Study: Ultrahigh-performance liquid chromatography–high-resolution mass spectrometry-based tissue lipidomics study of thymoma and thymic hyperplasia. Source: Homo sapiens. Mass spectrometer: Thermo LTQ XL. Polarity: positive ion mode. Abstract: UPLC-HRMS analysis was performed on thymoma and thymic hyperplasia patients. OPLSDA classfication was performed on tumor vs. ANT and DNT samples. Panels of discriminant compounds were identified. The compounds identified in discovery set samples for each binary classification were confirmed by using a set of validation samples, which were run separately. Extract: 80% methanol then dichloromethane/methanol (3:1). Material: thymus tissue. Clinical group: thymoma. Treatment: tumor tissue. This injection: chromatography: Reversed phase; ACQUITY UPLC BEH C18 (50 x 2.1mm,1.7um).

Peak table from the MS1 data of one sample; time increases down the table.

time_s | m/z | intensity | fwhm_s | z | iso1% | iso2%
607 | 812.766 | 1.5e4 | 13 | - | - | -
607 | 616.576 | 1.4e4 | 26 | - | - | -
607 | 713.234 | 8.6e3 | 11 | 1 | 71 | -
608 | 744.586 | 1.0e5 | 16 | 1 | 43 | 8
608 | 770.569 | 5.9e4 | 17 | 1 | 39 | -
608 | 552.534 | 3.3e4 | 15 | 1 | 33 | -
608 | 812.525 | 2.2e4 | 9 | - | - | -
608 | 812.494 | 1.5e4 | 20 | 1 | 45 | -
608 | 812.455 | 1.3e4 | 13 | 3 | 101 | -
608 | 812.468 | 1.3e4 | 7 | 3 | 77 | -
608 | 812.415 | 9.8e3 | 14 | 3 | 165 | -
608 | 812.850 | 9.5e3 | 8 | - | - | -
608 | 812.369 | 8.8e3 | 15 | 2 | 83 | -
608 | 813.752 | 7.8e3 | 14 | - | - | -
609 | 196.801 | 1.9e4 | 6 | - | - | -
609 | 812.379 | 8.6e3 | 10 | 3 | 228 | -
609 | 429.164 | 7.8e3 | 14 | - | - | -
610 | 829.675 | 2.2e4 | 34 | - | - | -
610 | 203.156 | 2.0e4 | 20 | 2 | 21 | -
610 | 754.563 | 1.3e4 | 17 | - | - | -
610 | 203.407 | 9.8e3 | 20 | - | - | -
611 | 813.644 | 7.0e4 | 15 | 1 | 20 | -
611 | 791.587 | 1.7e4 | 22 | - | - | -
611 | 712.232 | 1.4e4 | 16 | - | - | -
611 | 744.521 | 1.3e4 | 20 | - | - | -
611 | 813.711 | 8.8e3 | 16 | - | - | -
612 | 746.623 | 4.6e4 | 8 | 1 | 22 | -
612 | 605.521 | 1.4e4 | 7 | - | - | -
612 | 814.596 | 9.1e3 | 19 | 1 | 40 | -
612 | 603.496 | 8.1e3 | 11 | - | - | -
613 | 812.566 | 3.3e4 | 13 | 1 | 57 | 45
613 | 834.594 | 2.0e4 | 20 | - | - | -
613 | 812.487 | 2.0e4 | 14 | 1 | 47 | -
613 | 790.600 | 1.6e4 | 8 | 1 | 68 | -
613 | 785.652 | 1.5e4 | 15 | 1 | 56 | -
613 | 273.493 | 1.3e4 | 11 | - | - | -
613 | 812.446 | 1.1e4 | 18 | 2 | 60 | -
613 | 860.519 | 9.1e3 | 26 | 1 | 64 | -
613 | 794.713 | 7.8e3 | 4 | - | - | -
614 | 812.681 | 3.6e4 | 11 | 1 | 54 | 14
614 | 812.543 | 2.9e4 | 23 | 1 | 51 | -
614 | 813.673 | 1.8e4 | 9 | 1 | 29 | -
614 | 782.568 | 1.3e4 | 17 | 1 | 41 | -
614 | 605.501 | 1.1e4 | 17 | - | - | -
614 | 198.681 | 1.1e4 | 9 | - | - | -
614 | 790.611 | 1.1e4 | 32 | - | - | -
614 | 790.625 | 1.0e4 | 16 | - | - | -
614 | 812.828 | 8.9e3 | 17 | 1 | 52 | -
614 | 429.169 | 8.0e3 | 13 | - | - | -
615 | 812.556 | 4.2e4 | 7 | 1 | 45 | 36
615 | 196.805 | 1.9e4 | 19 | - | - | -
615 | 812.431 | 1.3e4 | 9 | - | - | -
615 | 790.505 | 1.1e4 | 7 | 1 | 42 | -
615 | 818.577 | 9.6e3 | 48 | - | - | -
615 | 523.598 | 8.2e3 | 11 | - | - | -
615 | 948.494 | 7.8e3 | 7 | - | - | -
616 | 812.734 | 1.9e4 | 14 | - | - | -
616 | 812.504 | 1.7e4 | 14 | 1 | 45 | -
616 | 830.679 | 1.5e4 | 29 | 1 | 36 | -
616 | 813.536 | 1.3e4 | 19 | - | - | -
617 | 813.583 | 2.7e4 | 9 | - | - | -
617 | 928.582 | 9.1e3 | 25 | 1 | 57 | -
617 | 774.629 | 9.0e3 | 19 | - | - | -
617 | 812.839 | 8.5e3 | 20 | - | - | -
618 | 877.545 | 2.0e4 | 36 | 1 | 48 | -
618 | 812.718 | 1.6e4 | 5 | - | - | -
619 | 812.659 | 6.0e4 | 16 | - | - | -
619 | 835.613 | 2.9e4 | 37 | - | - | -
619 | 798.654 | 2.4e4 | 17 | - | - | -
619 | 522.595 | 1.4e4 | 17 | - | - | -
619 | 603.506 | 1.3e4 | 19 | - | - | -
619 | 790.494 | 9.5e3 | 8 | 1 | 43 | -
619 | 137.045 | 7.9e3 | 9 | - | - | -
619 | 605.506 | 1.3e4 | 8 | 1 | 62 | -
620 | 790.512 | 9.4e3 | 10 | - | - | -
621 | 816.572 | 8.5e4 | 52 | 1 | 43 | -
621 | 720.561 | 1.6e4 | 4 | - | - | -
621 | 812.537 | 1.3e4 | 40 | - | - | -
621 | 803.661 | 1.1e4 | 15 | 1 | 43 | -
621 | 774.570 | 8.2e3 | 8 | - | - | -
623 | 824.612 | 4.5e4 | 16 | 1 | 55 | 16
624 | 797.651 | 5.1e4 | 18 | - | - | -
624 | 721.575 | 8.5e3 | 6 | - | - | -
626 | 746.575 | 3.7e4 | 20 | - | - | -
626 | 812.583 | 2.2e4 | 9 | 1 | 50 | -
626 | 746.674 | 8.4e3 | 18 | - | - | -
627 | 864.644 | 2.0e4 | 20 | 1 | 50 | -
627 | 746.659 | 8.3e3 | 22 | 1 | 50 | -
628 | 771.635 | 2.3e4 | 15 | - | - | -
628 | 720.554 | 1.3e4 | 16 | 1 | 62 | -
628 | 746.667 | 1.1e4 | 20 | 1 | 39 | -
628 | 768.585 | 8.1e3 | 16 | 1 | 59 | -
629 | 842.587 | 1.0e4 | 19 | - | - | -
630 | 720.563 | 2.0e4 | 14 | 1 | 39 | -
630 | 790.527 | 1.6e4 | 14 | 1 | 31 | -
630 | 720.636 | 8.4e3 | 12 | - | - | -
631 | 720.619 | 1.5e4 | 16 | 1 | 54 | -
631 | 804.571 | 9.2e3 | 22 | - | - | -
632 | 746.562 | 1.9e4 | 12 | 1 | 48 | -
634 | 746.642 | 2.0e4 | 24 | 1 | 45 | -
636 | 747.587 | 9.8e3 | 13 | - | - | -
637 | 196.806 | 1.1e4 | 5 | - | - | -
637 | 198.689 | 8.2e3 | 7 | - | - | -
637 | 812.641 | 8.2e3 | 9 | - | - | -
638 | 822.635 | 1.0e5 | 21 | 1 | 39 | -
638 | 754.573 | 1.0e5 | 14 | 1 | 34 | 8
638 | 790.536 | 1.0e4 | 23 | - | - | -
639 | 690.592 | 7.9e3 | 20 | - | - | -
640 | 734.568 | 7.6e4 | 18 | 1 | 32 | -
641 | 196.804 | 1.0e4 | 8 | - | - | -
641 | 198.687 | 7.7e3 | 47 | - | - | -
642 | 584.523 | 1.2e4 | 18 | - | - | -
642 | 780.589 | 1.1e4 | 16 | 1 | 51 | -
643 | 502.291 | 4.7e4 | 14 | 1 | 16 | -
643 | 480.307 | 2.0e4 | 15 | - | - | -
644 | 612.554 | 2.4e4 | 16 | 1 | 43 | -
644 | 796.588 | 1.2e4 | 27 | - | - | -
645 | 503.499 | 8.5e3 | 31 | - | - | -
646 | 113.107 | 1.0e5 | 70 | - | - | -
646 | 118.086 | 7.7e4 | 170 | - | - | -
647 | 827.660 | 9.4e3 | 26 | - | - | -
648 | 177.033 | 9.5e4 | 88 | - | - | -
648 | 524.538 | 1.6e4 | 15 | - | - | -
648 | 437.344 | 1.1e4 | 53 | - | - | -
649 | 196.808 | 9.4e3 | 5 | - | - | -
649 | 686.569 | 7.9e3 | 16 | - | - | -
651 | 801.617 | 4.1e4 | 49 | - | - | -
651 | 502.496 | 2.1e4 | 49 | - | - | -
652 | 113.107 | 9.6e4 | 4 | - | - | -
652 | 579.580 | 1.4e4 | 41 | 1 | 40 | -
653 | 771.598 | 8.1e3 | 12 | - | - | -
654 | 848.649 | 2.9e4 | 17 | 1 | 50 | -
654 | 770.527 | 9.1e3 | 8 | 1 | 47 | -
654 | 802.619 | 8.9e3 | 40 | - | - | -
656 | 744.648 | 1.0e4 | 23 | - | - | -
656 | 862.628 | 8.1e3 | 13 | 1 | 52 | -
659 | 778.573 | 7.3e4 | 15 | 1 | 37 | -
659 | 714.601 | 1.2e4 | 26 | - | - | -
659 | 196.806 | 1.0e4 | 9 | - | - | -
659 | 770.544 | 1.0e4 | 9 | - | - | -
659 | 528.512 | 8.9e3 | 54 | - | - | -
660 | 839.666 | 9.9e3 | 15 | - | - | -
660 | 752.587 | 9.6e3 | 12 | - | - | -
662 | 550.553 | 1.4e4 | 14 | 1 | 51 | -
662 | 752.529 | 8.4e3 | 14 | 1 | 46 | -
663 | 798.635 | 1.4e4 | 22 | - | - | -
664 | 578.560 | 5.8e4 | 16 | 1 | 29 | -
664 | 729.560 | 1.4e4 | 24 | 1 | 26 | -
664 | 605.596 | 9.1e3 | 53 | - | - | -
664 | 847.686 | 8.4e3 | 16 | - | - | -
664 | 668.581 | 8.3e3 | 19 | 1 | 36 | -
665 | 530.345 | 1.4e4 | 55 | 1 | 36 | -
666 | 113.107 | 1.0e5 | 14 | - | - | -
666 | 196.801 | 8.0e3 | 6 | - | - | -
667 | 115.122 | 6.0e4 | 51 | - | - | -
667 | 732.552 | 3.6e4 | 19 | 1 | 35 | -
667 | 782.566 | 1.1e4 | 14 | - | - | -
667 | 185.164 | 8.1e3 | 36 | - | - | -
668 | 104.070 | 1.3e4 | 54 | - | - | -
668 | 141.138 | 1.3e4 | 49 | - | - | -
668 | 302.305 | 1.1e4 | 61 | - | - | -
670 | 728.557 | 3.0e4 | 26 | - | - | -
670 | 100.111 | 1.5e4 | 35 | - | - | -
671 | 121.122 | 1.0e5 | 14 | - | - | -
671 | 622.611 | 2.2e4 | 16 | - | - | -
673 | 157.133 | 8.2e3 | 50 | - | - | -
674 | 174.160 | 6.9e4 | 65 | - | - | -
674 | 116.106 | 1.5e4 | 70 | - | - | -
676 | 429.404 | 7.2e4 | 54 | - | - | -
676 | 324.216 | 1.7e4 | 28 | 1 | 18 | -
679 | 330.336 | 1.9e4 | 66 | - | - | -
679 | 104.106 | 1.8e4 | 33 | - | - | -
679 | 708.509 | 1.4e4 | 79 | - | - | -
679 | 110.059 | 9.9e3 | 59 | - | - | -
679 | 195.122 | 9.7e3 | 45 | - | - | -
680 | 115.122 | 6.8e4 | 29 | - | - | -
680 | 171.149 | 3.3e4 | 74 | - | - | -
680 | 139.122 | 3.1e4 | 27 | - | - | -
680 | 117.138 | 2.0e4 | 27 | - | - | -
680 | 267.982 | 8.9e3 | 63 | - | - | -
680 | 141.113 | 8.6e3 | 49 | - | - | -
681 | 145.169 | 5.4e4 | 59 | - | - | -
681 | 358.367 | 1.9e4 | 63 | - | - | -
681 | 116.070 | 1.6e4 | 71 | - | - | -
681 | 114.091 | 1.0e4 | 39 | - | - | -
681 | 681.659 | 9.4e3 | 16 | 1 | 47 | -
681 | 143.154 | 8.7e3 | 31 | - | - | -
682 | 132.101 | 6.6e4 | 248 | - | - | -
682 | 436.341 | 5.5e4 | 31 | - | - | -
682 | 274.274 | 3.0e4 | 60 | - | - | -
682 | 688.606 | 1.6e4 | 18 | 1 | 41 | -
682 | 430.407 | 1.2e4 | 58 | - | - | -
682 | 114.065 | 8.3e3 | 35 | - | - | -
683 | 111.091 | 5.5e4 | 72 | 1 | 4 | -
683 | 250.956 | 3.6e4 | 37 | - | - | -
683 | 116.143 | 3.1e4 | 73 | - | - | -
683 | 184.180 | 1.7e4 | 49 | - | - | -
683 | 130.086 | 1.2e4 | 49 | - | - | -
684 | 734.603 | 1.4e4 | 20 | 1 | 42 | -
686 | 504.512 | 5.4e4 | 15 | 1 | 25 | -
686 | 567.581 | 4.9e4 | 14 | 1 | 27 | -
686 | 125.107 | 1.7e4 | 49 | - | - | -
686 | 130.158 | 1.4e4 | 53 | - | - | -
686 | 521.538 | 1.0e4 | 17 | - | - | -
687 | 704.557 | 2.9e4 | 20 | 1 | 33 | -
688 | 503.492 | 8.4e4 | 13 | 1 | 24 | -
689 | 240.268 | 2.1e4 | 16 | 1 | 13 | -
690 | 754.575 | 6.2e4 | 15 | 1 | 38 | -
690 | 529.507 | 3.4e4 | 15 | - | - | -
691 | 780.588 | 2.0e4 | 15 | 1 | 42 | -
691 | 788.700 | 8.3e3 | 4 | - | - | -
692 | 787.658 | 3.4e4 | 20 | - | - | -
692 | 664.606 | 1.8e4 | 28 | 1 | 41 | -
692 | 593.596 | 8.2e3 | 13 | 1 | 38 | -
694 | 530.510 | 9.8e3 | 18 | - | - | -
695 | 611.607 | 3.3e4 | 14 | 1 | 40 | 8
695 | 762.537 | 1.9e4 | 16 | - | - | -
695 | 196.801 | 1.2e4 | 6 | - | - | -
695 | 766.611 | 9.0e3 | 18 | - | - | -
696 | 762.648 | 2.0e4 | 19 | 1 | 43 | -
696 | 762.549 | 1.5e4 | 8 | 1 | 48 | -
697 | 762.569 | 3.4e4 | 21 | 1 | 50 | -
697 | 762.689 | 1.1e4 | 15 | 1 | 40 | -
697 | 878.565 | 8.6e3 | 13 | - | - | -
698 | 763.643 | 1.1e4 | 28 | 1 | 45 | -
698 | 548.537 | 7.9e3 | 12 | - | - | -
699 | 763.637 | 2.1e4 | 14 | 1 | 24 | -
699 | 784.583 | 1.4e4 | 17 | - | - | -
699 | 190.653 | 1.1e4 | 20 | - | - | -
699 | 238.094 | 8.9e3 | 94 | - | - | -
699 | 788.799 | 8.1e3 | 9 | - | - | -
701 | 788.682 | 3.2e4 | 4 | - | - | -
701 | 762.665 | 1.9e4 | 18 | 1 | 42 | -
703 | 196.804 | 1.6e4 | 12 | - | - | -
703 | 762.507 | 1.3e4 | 16 | 1 | 38 | -
703 | 826.628 | 1.1e4 | 19 | - | - | -
703 | 762.696 | 1.1e4 | 8 | - | - | -
703 | 762.518 | 9.6e3 | 11 | - | - | -
704 | 762.579 | 5.1e4 | 18 | - | - | -
704 | 762.638 | 4.8e4 | 14 | - | - | -
704 | 864.644 | 3.8e4 | 22 | 1 | 42 | 14
704 | 788.707 | 2.4e4 | 16 | - | - | -
704 | 788.522 | 2.0e4 | 10 | - | - | -
704 | 759.610 | 1.3e4 | 12 | - | - | -
704 | 791.575 | 9.0e3 | 6 | - | - | -
704 | 788.362 | 8.2e3 | 18 | 1 | 66 | -
705 | 788.574 | 8.3e4 | 15 | 1 | 57 | -
705 | 789.596 | 7.2e4 | 14 | - | - | -
705 | 789.575 | 3.8e4 | 10 | - | - | -
705 | 786.614 | 8.2e3 | 16 | - | - | -
706 | 789.644 | 6.0e4 | 7 | 1 | 27 | -
706 | 196.806 | 1.9e4 | 14 | - | - | -
706 | 283.741 | 1.5e4 | 36 | - | - | -
706 | 788.445 | 1.2e4 | 20 | 3 | 113 | -
706 | 788.413 | 1.2e4 | 20 | 3 | 133 | -
706 | 788.919 | 9.3e3 | 10 | - | - | -
706 | 788.302 | 8.9e3 | 12 | 1 | 76 | -
706 | 788.946 | 8.8e3 | 19 | 2 | 75 | -
706 | 799.589 | 8.4e3 | 15 | - | - | -
707 | 788.696 | 4.3e4 | 14 | 1 | 44 | -
707 | 788.558 | 3.7e4 | 11 | - | - | -
707 | 788.724 | 3.2e4 | 8 | 1 | 52 | -
707 | 788.500 | 2.7e4 | 23 | 1 | 50 | -
707 | 788.741 | 1.7e4 | 25 | 1 | 50 | 39
707 | 788.937 | 1.4e4 | 8 | 1 | 41 | 28
707 | 822.632 | 1.1e4 | 15 | - | - | -
707 | 788.814 | 1.1e4 | 13 | - | - | -
708 | 788.546 | 3.8e4 | 21 | 1 | 49 | 14
708 | 273.493 | 1.3e4 | 14 | - | - | -
708 | 762.551 | 1.2e4 | 7 | - | - | -
708 | 789.716 | 1.1e4 | 26 | - | - | -
708 | 789.460 | 9.0e3 | 14 | - | - | -
708 | 812.716 | 8.5e3 | 11 | - | - | -
709 | 789.540 | 1.5e4 | 7 | - | - | -
709 | 198.684 | 1.3e4 | 20 | - | - | -
710 | 197.156 | 2.3e4 | 28 | 2 | 16 | -
710 | 811.596 | 1.9e4 | 12 | - | - | -
710 | 797.603 | 1.6e4 | 18 | 1 | 42 | -
710 | 811.617 | 1.3e4 | 27 | 2 | 80 | -
710 | 198.681 | 1.2e4 | 12 | - | - | -
710 | 788.856 | 1.1e4 | 7 | 1 | 54 | -
710 | 197.407 | 1.1e4 | 28 | - | - | -
710 | 788.355 | 9.6e3 | 18 | 2 | 103 | -
710 | 788.371 | 9.0e3 | 8 | 2 | 87 | -
710 | 197.282 | 8.6e3 | 20 | - | - | -
710 | 789.805 | 7.7e3 | 21 | - | - | -
711 | 794.720 | 1.0e4 | 14 | - | - | -
711 | 790.667 | 9.3e3 | 16 | - | - | -
711 | 792.624 | 2.4e4 | 29 | 1 | 14 | -
711 | 811.709 | 2.3e4 | 9 | 1 | 76 | -
711 | 882.631 | 1.1e4 | 22 | - | - | -
711 | 812.613 | 1.0e4 | 20 | 2 | 68 | -
711 | 788.293 | 9.5e3 | 17 | 2 | 154 | -
711 | 788.823 | 9.4e3 | 19 | - | - | -
711 | 905.585 | 9.1e3 | 29 | 1 | 41 | -
711 | 788.848 | 8.1e3 | 24 | 1 | 76 | -
712 | 788.747 | 1.9e4 | 18 | 1 | 47 | -
712 | 833.647 | 1.1e4 | 19 | 1 | 59 | -
712 | 789.497 | 9.9e3 | 11 | - | - | -
713 | 788.577 | 9.8e4 | 6 | - | - | -
713 | 789.654 | 6.0e4 | 17 | 1 | 26 | 22
713 | 788.668 | 5.7e4 | 8 | 1 | 52 | 27
713 | 788.684 | 5.2e4 | 15 | 1 | 49 | 15
713 | 839.631 | 2.9e4 | 21 | - | - | -
713 | 789.560 | 2.3e4 | 19 | - | - | -
713 | 788.773 | 1.8e4 | 16 | - | - | -
713 | 789.732 | 1.4e4 | 20 | - | - | -
713 | 789.513 | 1.2e4 | 20 | - | - | -
713 | 202.919 | 8.0e3 | 22 | - | - | -
714 | 788.531 | 3.2e4 | 18 | 1 | 53 | -
714 | 788.715 | 2.4e4 | 22 | - | - | -
714 | 904.582 | 2.1e4 | 29 | - | - | -
714 | 788.515 | 2.1e4 | 9 | 1 | 54 | -
714 | 789.704 | 1.4e4 | 13 | - | - | -
715 | 788.832 | 1.1e4 | 19 | - | - | -
715 | 789.793 | 8.0e3 | 19 | - | - | -
716 | 810.595 | 4.2e4 | 24 | 1 | 47 | -
716 | 770.569 | 2.5e4 | 19 | - | - | -
716 | 811.631 | 2.0e4 | 13 | 1 | 77 | -
716 | 811.595 | 1.4e4 | 12 | - | - | -
717 | 881.628 | 1.2e4 | 26 | - | - | -
719 | 787.661 | 5.8e4 | 20 | - | - | -
719 | 798.633 | 4.6e4 | 20 | - | - | -
719 | 789.651 | 3.3e4 | 11 | - | - | -
719 | 734.604 | 3.1e4 | 19 | 1 | 45 | 17
719 | 788.550 | 2.7e4 | 10 | - | - | -
719 | 811.707 | 2.0e4 | 9 | 1 | 40 | -
719 | 789.691 | 1.5e4 | 9 | - | - | -
719 | 789.569 | 1.3e4 | 11 | - | - | -
719 | 198.684 | 9.5e3 | 9 | - | - | -
719 | 788.880 | 9.0e3 | 26 | - | - | -
719 | 788.811 | 8.4e3 | 9 | - | - | -
720 | 592.564 | 1.5e4 | 22 | 1 | 39 | -
721 | 196.803 | 1.2e4 | 6 | - | - | -
722 | 799.636 | 2.2e4 | 20 | - | - | -
723 | 788.517 | 1.2e4 | 8 | 1 | 69 | 19
723 | 198.687 | 8.3e3 | 7 | - | - | -
724 | 789.694 | 1.2e4 | 5 | - | - | -
724 | 618.580 | 1.1e4 | 19 | - | - | -
724 | 816.654 | 8.9e3 | 9 | - | - | -
724 | 970.715 | 8.2e3 | 16 | - | - | -
724 | 811.747 | 7.8e3 | 27 | 1 | 49 | -
725 | 788.642 | 4.8e4 | 10 | - | - | -
725 | 788.586 | 4.6e4 | 10 | - | - | -
726 | 811.644 | 1.3e4 | 4 | - | - | -
727 | 817.638 | 2.6e4 | 19 | 1 | 15 | -
727 | 811.594 | 1.0e4 | 4 | - | - | -
728 | 814.602 | 9.4e3 | 27 | 1 | 56 | -
729 | 113.107 | 1.0e5 | 45 | - | - | -
729 | 664.585 | 1.4e4 | 19 | 1 | 43 | -
729 | 662.570 | 1.2e4 | 19 | 1 | 38 | -
729 | 786.602 | 9.7e3 | 23 | - | - | -
729 | 645.599 | 9.6e3 | 14 | 1 | 21 | -
730 | 690.601 | 1.1e4 | 16 | - | - | -
731 | 841.648 | 2.0e4 | 30 | - | - | -
731 | 567.580 | 1.0e4 | 17 | - | - | -
732 | 644.596 | 2.0e4 | 15 | - | - | -
732 | 689.653 | 1.1e4 | 17 | - | - | -
732 | 824.648 | 1.1e4 | 24 | - | - | -
732 | 196.807 | 1.0e4 | 9 | - | - | -
733 | 778.574 | 1.2e4 | 17 | 1 | 60 | -
733 | 814.594 | 1.1e4 | 15 | 1 | 40 | -
733 | 593.595 | 9.0e3 | 30 | 1 | 44 | -
736 | 177.033 | 1.0e5 | 100 | - | - | -
737 | 121.122 | 1.0e5 | 17 | - | - | -
737 | 113.107 | 1.0e5 | 6 | - | - | -
739 | 840.645 | 4.7e4 | 29 | - | - | -
739 | 788.586 | 1.1e4 | 6 | 1 | 44 | -
740 | 837.680 | 1.3e4 | 40 | - | - | -
741 | 145.169 | 6.0e4 | 48 | - | - | -
741 | 139.122 | 3.0e4 | 124 | - | - | -
741 | 754.572 | 1.5e4 | 20 | 1 | 43 | -
743 | 115.122 | 7.1e4 | 31 | - | - | -
746 | 141.138 | 1.7e4 | 41 | - | - | -
746 | 523.518 | 1.0e4 | 18 | 1 | 35 | -
748 | 566.561 | 9.8e4 | 17 | 1 | 23 | -
750 | 680.580 | 9.5e3 | 16 | 1 | 37 | -
753 | 115.122 | 6.8e4 | 6 | - | - | -
754 | 116.106 | 1.9e4 | 123 | - | - | -
754 | 478.496 | 1.1e4 | 17 | 1 | 34 | -
754 | 720.551 | 9.7e3 | 20 | 1 | 40 | -
754 | 185.164 | 9.2e3 | 34 | - | - | -
755 | 610.623 | 4.1e4 | 15 | - | - | -
755 | 822.598 | 2.6e4 | 20 | 1 | 52 | 14
757 | 565.565 | 1.6e4 | 17 | - | - | -
760 | 950.509 | 8.9e3 | 22 | 1 | 52 | -
760 | 792.628 | 8.6e3 | 22 | - | - | -
761 | 773.586 | 3.2e4 | 41 | - | - | -
761 | 776.614 | 3.0e4 | 23 | 1 | 39 | -
761 | 746.531 | 1.2e4 | 15 | 1 | 67 | -
761 | 746.612 | 1.0e4 | 6 | 1 | 45 | -
763 | 768.548 | 1.9e4 | 21 | 1 | 44 | -
765 | 796.583 | 3.5e4 | 19 | 1 | 48 | 12
765 | 756.631 | 1.1e4 | 17 | - | - | -
765 | 862.535 | 9.5e3 | 20 | - | - | -
765 | 196.803 | 8.8e3 | 28 | - | - | -
766 | 113.107 | 1.0e5 | 6 | - | - | -
766 | 618.591 | 1.6e4 | 25 | 1 | 42 | -
766 | 1184.144 | 1.1e4 | 15 | 1 | 72 | 35
766 | 605.523 | 1.0e4 | 12 | - | - | -
